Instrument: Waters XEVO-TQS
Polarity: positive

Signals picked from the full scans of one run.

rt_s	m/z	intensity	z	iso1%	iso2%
1387	186.788	4.7e6	-	-	-
1390	81.623	1.0e7	-	-	-
1390	146.207	5.4e6	-	-	-
1390	159.073	5.1e6	-	-	-
1390	216.552	5.1e6	-	-	-
1393	102.233	6.4e6	-	-	-
1393	332.983	5.5e6	-	-	-
1393	326.902	5.3e6	-	-	-
1393	211.687	5.3e6	-	-	-
1393	274.736	5.2e6	-	-	-
1396	81.175	8.4e6	-	-	-
1396	81.111	8.2e6	-	-	-
1396	154.528	6.8e6	-	-	-
1396	159.009	5.7e6	-	-	-
1396	144.031	5.5e6	-	-	-
1396	242.859	4.9e6	-	-	-
1400	217.128	6.8e6	-	-	-
1400	165.089	6.8e6	-	-	-
1400	146.015	5.7e6	-	-	-
1400	121.628	5.1e6	-	-	-
1403	81.751	7.1e6	-	-	-
1403	158.881	5.0e6	-	-	-
1403	183.332	4.8e6	-	-	-
1406	101.721	7.2e6	-	-	-
1406	275.120	4.9e6	-	-	-
1409	176.995	5.7e6	-	-	-
1409	145.759	5.3e6	-	-	-
1409	344.697	5.2e6	-	-	-
1412	144.415	6.2e6	-	-	-
1412	211.815	5.6e6	-	-	-
1415	59.988	5.3e6	-	-	-
1415	186.660	5.0e6	-	-	-
1415	176.931	4.8e6	-	-	-
1419	332.919	5.6e6	-	-	-
1419	253.165	5.4e6	-	-	-
1428	142.943	5.2e6	-	-	-
1428	135.902	5.1e6	-	-	-
1428	210.023	4.8e6	-	-	-
1428	333.303	4.7e6	-	-	-
1428	207.015	4.7e6	-	-	-
